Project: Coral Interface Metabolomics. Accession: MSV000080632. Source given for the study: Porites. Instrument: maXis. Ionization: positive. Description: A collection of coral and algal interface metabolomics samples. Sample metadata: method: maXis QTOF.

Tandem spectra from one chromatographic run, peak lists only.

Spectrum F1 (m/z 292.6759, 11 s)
mz <- c(82.9152, 96.0459, 118.0431, 140.0164, 164.8607, 175.9660, 176.0085, 177.9605, 178.9633, 193.9704, 194.9727, 195.9668, 211.9736, 212.9755, 213.9713, 249.0300, 250.0275, 251.0257)
ab <- c(8, 8, 11, 65, 13, 49, 18, 9, 8, 100, 18, 44, 24, 11, 17, 92, 24, 37)

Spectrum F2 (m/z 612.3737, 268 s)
mz <- c(104.1077, 105.1077, 119.0873, 132.1007, 172.0330, 211.0944, 232.0982, 287.1331, 337.1057, 338.1018, 347.2099, 357.2415, 365.0650, 373.1882, 417.2174, 439.7147, 594.3580, 612.3730)
ab <- c(81, 13, 12, 25, 13, 12, 12, 12, 29, 15, 12, 12, 14, 12, 12, 12, 17, 100)

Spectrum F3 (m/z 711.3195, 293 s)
mz <- c(65.9893, 86.0964, 157.1012, 161.1307, 163.0591, 173.1364, 187.1485, 215.1399, 238.1642, 257.1931, 258.1929, 349.2364, 350.2455, 520.1794, 549.2752, 551.2939, 627.2148, 711.3173)
ab <- c(10, 10, 11, 9, 9, 9, 15, 9, 8, 24, 12, 18, 11, 9, 9, 19, 9, 100)

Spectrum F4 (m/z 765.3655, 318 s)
mz <- c(110.0736, 149.0206, 160.1078, 173.1220, 222.1351, 230.1009, 272.1494, 331.2339, 364.0746, 377.1698, 383.1472, 390.2174, 415.2431, 416.2538, 461.2520, 515.1183, 602.1890, 765.3663)
ab <- c(12, 11, 11, 10, 9, 10, 9, 10, 10, 10, 10, 12, 9, 10, 10, 11, 9, 100)

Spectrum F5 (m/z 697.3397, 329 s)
mz <- c(48.0465, 109.0997, 153.0883, 163.0674, 163.1022, 186.2403, 219.0998, 241.2015, 333.2411, 375.2055, 391.2429, 392.2526, 406.2146, 429.2198, 431.2484, 535.2890, 536.2870, 697.3416)
ab <- c(9, 8, 10, 9, 8, 10, 9, 8, 9, 8, 11, 9, 8, 9, 8, 51, 9, 100)

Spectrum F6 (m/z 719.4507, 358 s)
mz <- c(191.1034, 301.1515, 331.2669, 337.1028, 349.1962, 349.2741, 357.2004, 359.2206, 360.2198, 361.2311, 381.2034, 382.2037, 383.2202, 384.2237, 385.2307, 389.2686, 538.2791, 717.3732)
ab <- c(9, 9, 16, 8, 11, 20, 29, 84, 39, 22, 52, 16, 100, 51, 23, 25, 9, 9)

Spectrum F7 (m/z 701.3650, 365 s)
mz <- c(104.1046, 113.0213, 213.1229, 242.2818, 337.1023, 338.1107, 342.6770, 359.1868, 359.2202, 360.2209, 362.2291, 366.2312, 369.1946, 383.2195, 401.1950, 402.1956, 405.2543, 701.3651)
ab <- c(15, 14, 14, 14, 39, 24, 18, 15, 42, 40, 17, 19, 21, 17, 18, 14, 19, 100)

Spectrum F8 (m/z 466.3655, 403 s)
mz <- c(109.0094, 121.1002, 124.9964, 147.0445, 150.0688, 161.0926, 168.0787, 169.0834, 172.0981, 218.0593, 224.1035, 231.0485, 245.1567, 346.2113, 347.2061, 394.2207, 448.3569, 466.3641)
ab <- c(5, 5, 5, 8, 37, 5, 100, 7, 5, 5, 12, 5, 4, 5, 8, 5, 12, 30)

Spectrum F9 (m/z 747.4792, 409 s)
mz <- c(101.9898, 209.0750, 227.2395, 262.2912, 373.2342, 374.2377, 395.2119, 397.2342, 398.2386, 399.2403, 402.1429, 411.2225, 411.2507, 413.2642, 539.4050, 599.0328, 627.2003, 692.2748)
ab <- c(8, 8, 7, 8, 62, 16, 8, 100, 51, 25, 7, 7, 7, 14, 8, 9, 8, 7)

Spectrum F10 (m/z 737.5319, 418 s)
mz <- c(303.1893, 365.1353, 369.2112, 369.2563, 371.2156, 371.2566, 372.2598, 373.2604, 374.2459, 387.2201, 388.2269, 389.2109, 389.2669, 390.2697, 391.2717, 393.2375)
ab <- c(1, 1, 2, 1, 1, 100, 27, 5, 1, 7, 1, 1, 77, 22, 3, 6)

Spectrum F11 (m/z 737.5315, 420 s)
mz <- c(168.0955, 189.0068, 299.1569, 343.2240, 353.2471, 369.2139, 371.2562, 371.3528, 372.2628, 373.2725, 385.2386, 387.2189, 388.2227, 389.2651, 390.2684, 390.3353, 393.2382, 415.3400)
ab <- c(5, 5, 8, 7, 5, 5, 100, 5, 24, 7, 5, 6, 5, 78, 23, 5, 16, 5)

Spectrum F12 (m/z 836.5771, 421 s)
mz <- c(142.9494, 184.0740, 210.0968, 445.2704, 446.2695, 447.3142, 448.3024, 466.3292, 470.3048, 487.2448, 487.3004, 488.2430, 488.3123, 489.3142, 490.3127, 491.2778, 510.3044, 511.2940)
ab <- c(9, 8, 9, 35, 13, 15, 7, 16, 8, 7, 8, 8, 100, 24, 10, 9, 16, 10)

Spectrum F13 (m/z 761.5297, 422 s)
mz <- c(208.1048, 230.0982, 337.1040, 365.2026, 370.2419, 371.2246, 371.2583, 372.2558, 373.2354, 395.2565, 411.2523, 413.2252, 413.2669, 414.2649, 415.2888, 417.2286, 446.2802, 542.2298)
ab <- c(13, 15, 17, 18, 15, 14, 45, 23, 19, 14, 28, 23, 100, 15, 27, 16, 14, 15)

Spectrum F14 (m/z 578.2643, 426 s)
mz <- c(125.1054, 161.9922, 163.9891, 184.0736, 184.1061, 207.1478, 285.2569, 292.2978, 310.3062, 336.8689, 372.2251, 373.2304, 374.2249, 375.2288, 390.2343, 392.2381, 415.2800, 575.2878)
ab <- c(10, 12, 16, 17, 10, 12, 10, 13, 11, 11, 96, 31, 100, 15, 19, 14, 15, 17)

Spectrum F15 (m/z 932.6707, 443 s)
mz <- c(104.1072, 328.2451, 347.0509, 372.3864, 383.1774, 471.2832, 473.2997, 474.3000, 486.1881, 500.2752, 504.3457, 531.4216, 532.3727, 533.3770, 534.3835, 558.3348, 574.3143, 626.2889)
ab <- c(8, 3, 3, 3, 3, 4, 11, 6, 3, 3, 3, 3, 100, 29, 3, 3, 3, 3)

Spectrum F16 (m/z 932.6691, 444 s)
mz <- c(104.1075, 113.0571, 158.9177, 397.1194, 397.2185, 466.1832, 466.3979, 473.2984, 474.3067, 518.3174, 532.1161, 532.3737, 533.2494, 533.3759, 533.7820, 534.3770, 542.1965, 560.2010)
ab <- c(11, 3, 3, 3, 3, 3, 3, 6, 5, 3, 3, 100, 3, 24, 3, 12, 3, 3)

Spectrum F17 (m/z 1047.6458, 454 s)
mz <- c(209.1665, 231.1753, 271.8311, 304.1733, 399.2834, 399.4834, 400.3818, 413.7812, 414.2746, 415.2786, 417.2943, 418.3005, 419.2985, 437.2773, 455.2430, 515.2981, 651.1701, 653.3421)
ab <- c(6, 6, 9, 6, 26, 6, 6, 8, 8, 6, 100, 25, 12, 6, 7, 6, 6, 12)

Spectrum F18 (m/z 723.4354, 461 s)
mz <- c(251.0815, 285.1230, 313.2655, 326.8929, 327.1553, 337.1143, 371.1549, 371.2409, 373.2098, 373.3543, 374.2163, 375.2137, 383.2364, 393.0268, 396.3006, 397.2608, 403.1981, 721.4392)
ab <- c(5, 6, 5, 5, 5, 5, 5, 6, 100, 5, 19, 8, 6, 6, 6, 5, 5, 6)

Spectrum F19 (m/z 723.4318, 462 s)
mz <- c(118.9727, 165.9275, 184.0740, 233.1416, 335.1349, 337.1051, 338.1055, 360.1374, 367.2263, 372.1606, 373.2096, 374.2163, 375.2166, 396.1660, 399.2899, 409.2704, 461.2484, 721.4958)
ab <- c(13, 13, 13, 12, 15, 64, 29, 14, 13, 12, 100, 28, 15, 14, 12, 14, 12, 16)

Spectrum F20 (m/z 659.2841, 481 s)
mz <- c(143.0302, 172.1089, 175.0315, 199.9812, 205.0163, 220.0958, 332.9512, 338.1328, 393.1842, 436.2003, 497.9442, 505.2946, 524.2134, 582.2510, 583.2476, 584.2535, 640.3130, 659.2876)
ab <- c(9, 10, 11, 10, 9, 10, 11, 11, 10, 9, 11, 10, 9, 17, 21, 9, 10, 100)

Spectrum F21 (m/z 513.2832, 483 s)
mz <- c(98.9851, 104.1083, 105.0683, 169.0973, 177.1130, 184.0749, 197.0169, 197.0826, 197.1245, 341.0381, 341.3019, 345.8271, 371.1761, 382.2450, 433.5065, 495.2540, 511.3101, 513.2799)
ab <- c(12, 25, 11, 15, 14, 12, 12, 12, 12, 13, 11, 13, 15, 11, 14, 11, 17, 100)

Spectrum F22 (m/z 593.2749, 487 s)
mz <- c(81.0773, 123.1256, 129.0673, 150.0708, 209.0806, 251.2072, 279.1627, 369.8094, 402.2582, 447.2083, 461.2299, 504.2225, 505.2401, 533.2547, 534.2574, 535.2621, 591.2490, 593.2726)
ab <- c(8, 9, 9, 8, 9, 8, 8, 9, 11, 9, 9, 9, 10, 18, 9, 12, 11, 100)

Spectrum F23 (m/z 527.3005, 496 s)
mz <- c(97.0622, 98.9910, 111.0583, 112.1229, 121.0590, 140.0670, 152.0059, 168.0430, 175.0370, 193.0541, 336.3517, 341.3060, 349.2920, 352.2518, 485.3304, 509.2946, 525.2750, 527.2975)
ab <- c(6, 7, 6, 7, 8, 7, 6, 6, 8, 7, 9, 6, 6, 6, 6, 10, 7, 100)

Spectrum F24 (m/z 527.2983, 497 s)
mz <- c(84.0904, 110.0695, 137.0228, 151.1492, 197.0823, 199.0827, 213.1155, 256.1845, 266.0227, 281.1328, 305.3261, 413.2607, 425.2595, 477.3750, 509.2949, 510.3132, 525.3041, 527.3002)
ab <- c(7, 7, 7, 8, 11, 8, 8, 8, 8, 8, 8, 7, 7, 8, 13, 8, 12, 100)

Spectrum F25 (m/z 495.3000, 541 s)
mz <- c(98.9195, 117.0720, 143.0869, 144.9022, 150.0681, 185.8849, 220.0452, 235.9815, 264.1902, 272.3065, 281.0386, 298.1537, 318.1919, 328.8716, 352.1275, 374.8027, 440.3484, 495.2982)
ab <- c(15, 12, 18, 12, 12, 16, 12, 14, 12, 14, 13, 12, 12, 14, 14, 12, 12, 100)

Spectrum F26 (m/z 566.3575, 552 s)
mz <- c(117.0959, 151.0113, 165.1142, 167.0427, 168.0405, 169.0396, 169.0464, 225.1437, 239.1593, 249.1071, 263.1224, 291.1289, 299.3156, 312.1229, 328.3318, 337.2670, 520.3701, 538.2375)
ab <- c(18, 62, 14, 32, 100, 23, 17, 11, 12, 12, 22, 12, 15, 12, 17, 12, 14, 13)

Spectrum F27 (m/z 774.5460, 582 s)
mz <- c(213.1819, 256.8246, 279.1624, 286.8166, 296.1561, 317.1327, 325.8470, 333.2010, 337.1045, 349.1944, 363.2095, 384.1115, 410.1904, 428.9314, 509.3323, 718.3518, 772.2698, 774.5441)
ab <- c(14, 15, 13, 14, 12, 12, 15, 14, 15, 15, 42, 15, 14, 13, 14, 13, 14, 100)

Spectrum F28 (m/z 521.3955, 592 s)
mz <- c(74.0997, 96.0192, 100.1155, 122.1044, 126.0545, 148.1219, 163.0746, 165.1576, 168.0750, 177.0889, 195.1810, 215.1780, 252.8768, 262.1850, 262.9903, 353.1587, 480.5154, 521.3951)
ab <- c(14, 9, 12, 10, 10, 10, 10, 11, 11, 10, 13, 10, 10, 10, 11, 10, 13, 100)

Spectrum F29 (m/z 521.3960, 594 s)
mz <- c(82.9442, 108.0869, 111.1484, 124.1204, 135.0014, 184.8841, 237.1134, 239.9871, 271.1703, 331.1151, 406.2034, 407.1214, 426.3044, 449.2795, 456.3988, 480.5093, 492.6888, 521.3947)
ab <- c(23, 13, 16, 14, 13, 13, 13, 12, 12, 15, 13, 13, 23, 14, 13, 17, 13, 100)

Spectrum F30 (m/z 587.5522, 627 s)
mz <- c(111.0966, 133.0873, 133.1079, 147.0143, 158.9665, 191.1788, 196.8827, 197.0780, 234.0240, 256.9503, 260.8139, 277.1058, 329.1195, 338.2479, 345.2338, 356.2194, 585.1063, 587.5481)
ab <- c(11, 13, 12, 20, 14, 12, 12, 12, 11, 10, 11, 11, 11, 12, 12, 12, 11, 100)

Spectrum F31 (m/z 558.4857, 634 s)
mz <- c(95.0828, 105.0073, 123.0797, 138.0629, 157.1067, 164.1530, 184.0339, 193.0985, 207.0311, 221.1267, 281.1165, 281.1765, 285.2209, 290.1772, 295.1558, 415.1914, 455.3384, 558.4865)
ab <- c(5, 5, 4, 5, 6, 5, 5, 4, 5, 5, 5, 5, 4, 4, 5, 6, 5, 100)

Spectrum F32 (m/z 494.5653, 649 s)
mz <- c(107.9710, 135.0011, 144.9501, 158.9628, 173.0174, 193.0840, 195.9730, 196.8642, 213.0050, 213.1094, 214.0071, 309.1096, 311.1435, 323.1258, 370.1265, 371.1674, 492.5157, 494.5600)
ab <- c(18, 23, 22, 20, 23, 19, 19, 18, 21, 19, 17, 19, 22, 18, 19, 18, 20, 100)

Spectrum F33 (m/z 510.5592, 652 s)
mz <- c(80.9484, 123.0373, 123.0814, 182.1396, 211.0424, 217.1034, 248.0912, 254.2882, 255.2486, 256.2636, 282.2802, 282.3214, 283.2881, 286.3137, 337.1018, 492.5434, 508.5739, 510.5591)
ab <- c(23, 15, 14, 18, 16, 15, 15, 23, 17, 15, 40, 30, 23, 22, 24, 31, 21, 100)

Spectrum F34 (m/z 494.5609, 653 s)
mz <- c(104.0111, 123.0417, 138.9091, 172.1164, 181.1082, 181.1644, 197.0764, 204.9789, 209.0143, 233.0349, 253.0439, 256.2636, 257.2638, 271.0779, 271.3169, 365.4335, 377.1772, 494.5655)
ab <- c(12, 14, 14, 12, 11, 13, 13, 10, 11, 12, 15, 15, 12, 10, 11, 11, 10, 100)

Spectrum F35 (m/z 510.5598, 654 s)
mz <- c(58.9441, 80.9484, 162.9973, 212.0750, 231.9170, 253.2701, 254.2452, 254.2832, 255.2430, 258.2720, 262.2203, 282.2764, 282.3152, 315.1823, 327.3349, 492.5396, 508.5734, 510.5624)
ab <- c(19, 19, 18, 18, 18, 26, 30, 30, 23, 22, 19, 49, 52, 18, 18, 28, 52, 100)

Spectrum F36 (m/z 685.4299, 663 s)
mz <- c(121.0651, 152.0053, 216.9148, 347.1910, 369.2048, 384.9861, 402.2652, 415.2298, 419.1845, 442.7122, 496.2783, 499.2877, 518.4115, 564.5464, 580.6570, 597.4518, 609.4044, 685.4281)
ab <- c(14, 13, 11, 11, 12, 12, 13, 11, 12, 11, 17, 11, 11, 12, 11, 17, 10, 100)

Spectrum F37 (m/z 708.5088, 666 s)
mz <- c(233.0229, 310.2886, 439.1978, 458.0684, 495.2678, 496.2689, 523.6123, 539.9771, 551.3284, 552.3305, 591.4767, 607.3887, 607.4761, 608.3949, 609.4068, 663.4491, 664.4553, 665.4624)
ab <- c(7, 7, 9, 6, 40, 19, 7, 7, 72, 29, 8, 100, 8, 32, 10, 83, 42, 11)

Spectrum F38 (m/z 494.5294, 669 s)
mz <- c(80.9505, 93.0719, 98.0953, 147.0107, 158.1549, 163.0724, 165.9202, 177.0126, 216.9258, 222.8980, 227.0962, 242.2482, 270.2817, 270.3124, 326.3438, 369.1610, 452.4967, 494.5294)
ab <- c(7, 6, 7, 6, 7, 6, 7, 7, 6, 6, 6, 10, 20, 8, 6, 7, 6, 100)

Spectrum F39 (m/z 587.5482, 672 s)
mz <- c(107.9669, 117.0678, 119.0853, 123.0418, 130.1581, 169.1099, 190.0193, 198.8630, 211.1508, 239.1484, 240.1839, 263.1803, 281.2224, 291.2092, 415.2631, 434.1598, 443.0562, 587.5483)
ab <- c(13, 11, 16, 15, 12, 11, 15, 15, 12, 14, 12, 13, 12, 21, 12, 12, 14, 100)

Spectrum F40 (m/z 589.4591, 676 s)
mz <- c(105.0723, 111.0457, 132.9902, 134.0192, 157.1002, 159.1136, 167.0099, 180.8920, 197.1299, 221.1352, 233.0476, 256.8169, 258.0749, 277.0316, 313.8816, 315.1895, 587.5519, 589.4569)
ab <- c(16, 15, 15, 15, 17, 15, 14, 17, 17, 14, 15, 15, 15, 14, 15, 14, 100, 90)

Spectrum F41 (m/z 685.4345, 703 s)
mz <- c(110.0697, 163.0063, 216.9203, 258.8134, 265.1388, 267.0552, 285.0126, 286.8378, 322.9982, 337.1020, 339.1833, 371.1609, 385.2717, 430.0947, 431.3323, 486.8603, 647.0149, 685.4344)
ab <- c(17, 18, 19, 24, 16, 14, 15, 15, 14, 16, 16, 17, 15, 16, 16, 16, 14, 100)

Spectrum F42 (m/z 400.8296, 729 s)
mz <- c(90.9801, 99.0902, 105.0075, 107.9695, 124.9371, 138.9076, 156.1417, 199.0751, 203.0126, 205.0228, 212.0469, 255.0573, 256.8255, 271.0140, 311.2945, 341.1381, 399.2076, 399.3073)
ab <- c(16, 15, 14, 17, 15, 29, 19, 13, 13, 16, 13, 14, 23, 15, 21, 13, 34, 100)

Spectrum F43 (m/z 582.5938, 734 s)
mz <- c(87.9771, 104.0074, 144.0784, 147.0176, 208.8903, 269.2982, 281.2946, 282.2813, 283.2773, 299.3077, 301.3177, 313.3293, 325.1668, 369.1455, 465.8671, 537.5377, 579.4929, 580.4980)
ab <- c(15, 19, 14, 15, 14, 16, 39, 100, 14, 87, 14, 15, 14, 16, 17, 22, 24, 25)

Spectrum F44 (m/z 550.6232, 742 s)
mz <- c(80.9465, 89.0614, 90.9776, 93.0733, 99.0579, 148.0077, 158.9124, 176.0635, 198.8522, 208.8848, 226.9482, 227.0264, 257.0882, 264.8981, 299.3388, 345.2011, 367.2327, 550.6226)
ab <- c(13, 15, 13, 15, 15, 14, 14, 20, 16, 15, 13, 14, 15, 13, 15, 13, 14, 100)

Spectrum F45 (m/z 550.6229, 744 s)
mz <- c(82.9455, 123.0854, 147.0150, 148.0122, 149.0248, 151.0140, 158.9923, 161.0240, 168.0406, 185.0614, 226.9519, 228.9225, 301.0914, 317.2096, 348.1503, 489.6814, 491.0504, 550.6248)
ab <- c(25, 13, 12, 12, 14, 14, 17, 13, 13, 12, 12, 13, 12, 12, 12, 12, 14, 100)

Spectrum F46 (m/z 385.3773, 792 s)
mz <- c(105.0722, 109.1029, 179.1822, 199.1516, 239.1131, 251.1317, 262.8355, 263.1288, 268.1343, 271.0227, 281.1292, 319.1862, 324.2706, 324.3265, 325.3309, 325.8153, 326.3243, 341.1992)
ab <- c(10, 10, 9, 10, 13, 11, 14, 14, 12, 11, 16, 9, 8, 100, 31, 7, 11, 9)
